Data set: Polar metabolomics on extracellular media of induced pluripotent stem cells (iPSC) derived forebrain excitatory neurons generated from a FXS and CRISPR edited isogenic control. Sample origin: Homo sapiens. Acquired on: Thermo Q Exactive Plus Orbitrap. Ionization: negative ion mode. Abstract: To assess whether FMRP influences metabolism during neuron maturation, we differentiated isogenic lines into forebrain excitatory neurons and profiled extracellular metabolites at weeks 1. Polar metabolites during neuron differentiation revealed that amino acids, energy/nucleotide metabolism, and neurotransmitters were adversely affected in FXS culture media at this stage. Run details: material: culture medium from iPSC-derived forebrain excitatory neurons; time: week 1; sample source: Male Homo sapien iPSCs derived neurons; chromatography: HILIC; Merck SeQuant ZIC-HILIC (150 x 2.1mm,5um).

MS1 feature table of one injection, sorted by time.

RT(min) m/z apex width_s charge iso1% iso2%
0.69 151.025 3.3e4 9 - - -
0.71 137.940 5.8e4 39 - - -
0.71 112.003 5.6e4 31 - - -
0.71 139.006 5.3e4 7 - - -
0.71 90.970 4.6e4 13 - - -
0.71 96.019 4.0e4 26 - - -
0.74 106.043 8.8e4 17 - - -
0.74 109.051 6.9e4 33 - - -
0.74 163.025 5.5e4 6 - - -
0.74 122.966 4.6e4 7 - - -
0.74 148.087 4.3e4 6 - - -
0.74 229.120 3.1e4 4 - - -
0.74 99.925 3.0e4 6 - - -
0.76 106.036 8.3e4 10 - - -
0.76 143.070 4.5e4 44 - - -
0.76 145.015 3.3e4 6 - - -
0.76 96.032 3.1e4 6 - - -
0.79 153.066 6.2e4 19 - - -
0.79 232.120 3.4e4 6 - - -
0.81 191.118 4.3e4 19 - - -
0.81 135.044 4.2e4 6 - - -
0.84 148.070 7.2e4 23 - - -
0.84 176.065 6.6e4 73 - - -
0.84 85.039 5.9e4 50 - - -
0.84 141.020 5.7e4 10 - - -
0.84 162.041 5.7e4 16 - - -
0.84 190.081 5.6e4 70 - - -
0.84 129.045 5.4e4 17 - - -
0.84 165.030 5.3e4 13 - - -
0.84 144.043 5.1e4 16 - - -
0.84 171.030 5.1e4 10 - - -
0.84 188.046 5.0e4 20 - - -
0.84 175.098 4.1e4 6 - - -
0.84 225.078 3.9e4 10 - - -
0.84 261.111 3.4e4 4 - - -
0.84 242.080 3.1e4 4 - - -
0.86 199.081 6.9e4 79 - - -
0.86 199.098 6.6e4 25 - - -
0.86 175.025 6.2e4 13 - - -
0.86 134.059 6.0e4 9 - - -
0.86 173.065 5.9e4 23 - - -
0.86 182.056 5.7e4 19 - - -
0.86 99.055 5.6e4 63 - - -
0.86 168.077 5.6e4 68 - - -
0.86 174.086 5.4e4 20 - - -
0.86 192.041 5.1e4 23 - - -
0.86 167.045 4.9e4 15 - - -
0.86 198.042 4.9e4 7 - - -
0.86 221.068 4.8e4 13 - - -
0.86 95.979 4.7e4 15 - - -
0.86 106.075 4.6e4 23 - - -
0.86 188.065 4.6e4 7 - - -
0.86 178.081 4.1e4 13 - - -
0.86 93.019 3.9e4 10 - - -
0.86 207.052 3.8e4 6 - - -
0.86 142.050 3.6e4 6 - - -
0.88 134.046 2.1e5 26 - - -
0.88 194.056 5.7e4 10 - - -
0.88 71.012 4.7e4 29 - - -
0.88 125.054 4.5e4 12 - - -
0.91 151.014 5.4e4 44 - - -
0.91 139.006 4.8e4 10 - - -
0.91 165.066 3.7e4 9 - - -
0.93 147.075 4.9e4 28 - - -
0.93 220.101 4.6e4 9 - - -
0.93 161.035 3.4e4 7 - - -
0.96 126.055 4.1e4 19 - - -
0.96 123.038 3.8e4 6 - - -
0.98 84.044 6.1e4 12 - - -
0.98 157.086 4.9e4 10 - - -
0.98 195.052 3.7e4 6 - - -
1.01 106.036 8.9e4 7 - - -
1.01 107.060 6.0e4 86 - - -
1.01 135.044 4.7e4 9 - - -
1.01 145.015 3.5e4 9 - - -
1.03 121.029 1.8e5 33 - - -
1.03 181.072 3.6e4 7 - - -
1.05 186.067 7.5e4 15 - - -
1.05 211.082 5.6e4 7 - - -
1.05 256.121 5.4e4 7 - - -
1.05 134.059 5.3e4 19 - - -
1.05 214.092 4.7e4 25 - - -
1.05 174.086 4.6e4 19 - - -
1.05 127.014 4.1e4 15 - - -
1.05 228.053 4.1e4 4 - - -
1.05 233.068 4.0e4 10 - - -
1.05 178.025 3.8e4 15 - - -
1.05 147.019 3.7e4 9 - - -
1.10 134.046 2.0e5 29 - - -
1.10 100.984 7.2e4 116 - - -
1.10 130.929 6.0e4 32 - - -
1.10 122.966 5.0e4 16 - - -
1.10 135.044 3.5e4 6 - - -
1.10 108.027 3.1e4 7 - - -
1.13 106.044 9.3e4 15 - - -
1.13 133.991 3.7e4 6 - - -
1.13 142.050 3.5e4 6 - - -
1.13 185.066 3.4e4 9 - - -
1.15 151.014 5.4e4 52 - - -
1.18 95.979 4.7e4 12 - - -
1.20 171.102 6.7e4 64 - - -
1.20 163.069 5.8e4 57 - - -
1.20 201.041 5.3e4 7 - - -
1.20 208.062 5.0e4 33 - - -
1.20 185.057 4.5e4 12 - - -
1.20 204.052 4.1e4 12 - - -
1.20 164.890 3.2e4 10 - - -
1.20 120.043 3.1e4 7 - - -
1.22 217.084 8.0e4 60 - - -
1.22 206.068 5.6e4 54 - - -
1.22 153.066 5.6e4 54 - - -
1.22 157.086 5.2e4 15 - - -
1.22 182.056 4.7e4 15 - - -
1.22 129.045 4.6e4 16 - - -
1.22 112.003 4.4e4 9 - - -
1.22 209.067 3.7e4 6 - - -
1.22 223.083 3.3e4 4 - - -
1.22 240.108 3.3e4 4 - - -
1.22 310.106 3.2e4 4 - - -
1.22 233.079 3.1e4 4 - - -
1.25 73.016 9.9e4 89 - - -
1.25 191.118 3.8e4 16 - - -
1.27 186.067 5.6e4 9 - - -
1.27 137.940 4.7e4 10 - - -
1.27 217.109 4.2e4 33 - - -
1.27 94.037 4.0e4 31 - - -
1.27 221.058 3.1e4 4 - - -
1.30 216.052 6.4e4 35 - - -
1.30 172.957 6.0e4 41 - - -
1.30 163.050 5.9e4 17 - - -
1.30 145.059 5.8e4 79 - - -
1.30 173.065 5.6e4 33 - - -
1.30 211.081 5.1e4 9 - - -
1.30 221.068 5.0e4 10 - - -
1.30 123.038 4.9e4 16 - - -
1.30 103.998 3.9e4 6 - - -
1.30 202.109 3.6e4 12 - - -
1.30 258.111 3.5e4 4 - - -
1.30 295.131 3.0e4 4 - - -
1.32 152.038 5.2e4 20 - - -
1.35 185.154 3.6e4 7 - - -
1.37 117.020 2.4e5 19 - - -
1.37 220.084 7.9e4 3 - - -
1.37 179.093 6.0e4 13 - - -
1.37 174.030 6.0e4 51 - - -
1.37 152.082 5.5e4 36 - - -
1.37 201.041 5.0e4 13 - - -
1.37 198.042 4.8e4 22 - - -
1.37 139.006 4.7e4 22 - - -
1.37 188.082 4.7e4 20 - - -
1.37 214.092 4.7e4 29 - - -
1.37 192.041 4.6e4 15 - - -
1.37 148.014 4.5e4 10 - - -
1.37 188.065 4.4e4 12 - - -
1.37 188.046 4.2e4 13 - - -
1.37 163.014 4.0e4 9 - - -
1.37 197.046 3.8e4 6 - - -
1.37 126.066 3.7e4 7 - - -
1.39 211.098 6.2e4 87 - - -
1.39 72.008 5.3e4 22 - - -
1.39 85.003 5.2e4 10 - - -
1.39 219.052 3.7e4 12 - - -
1.39 156.031 3.4e4 6 - - -
1.39 229.092 3.0e4 6 - - -
1.42 126.055 4.2e4 22 - - -
1.44 213.097 3.1e4 6 - - -
1.47 106.044 8.1e4 17 - - -
1.47 83.032 5.6e4 34 - - -
1.47 112.003 5.2e4 20 - - -
1.47 95.979 4.4e4 32 - - -
1.47 163.025 3.8e4 9 - - -
1.47 167.045 3.5e4 7 - - -
1.49 109.051 6.0e4 7 - - -
1.49 136.998 5.7e4 70 - - -
1.49 103.029 5.0e4 12 - - -
1.49 71.013 4.4e4 26 - - -
1.49 174.030 4.3e4 10 - - -
1.49 192.089 4.3e4 7 - - -
1.49 178.025 3.7e4 15 - - -
1.49 162.041 3.7e4 9 - - -
1.49 154.025 3.6e4 7 - - -
1.49 77.013 3.5e4 6 - - -
1.49 209.068 3.1e4 7 - - -
1.52 221.068 3.9e4 13 - - -
1.54 106.036 7.8e4 12 - - -
1.54 90.970 5.9e4 51 - - -
1.54 99.055 4.8e4 22 - - -
1.54 165.019 4.3e4 23 - - -
1.56 88.039 5.0e4 17 - - -
1.56 220.101 4.3e4 15 - - -
1.56 164.890 3.1e4 9 - - -
1.56 191.118 3.1e4 13 - - -
1.61 121.029 1.8e5 31 - - -
1.61 122.966 4.3e4 36 - - -
1.61 143.070 4.1e4 9 - - -
1.64 134.046 1.8e5 10 - - -
1.64 148.014 4.9e4 20 - - -
1.64 179.093 4.3e4 7 - - -
1.64 103.998 4.0e4 7 - - -
1.64 135.044 3.8e4 23 - - -
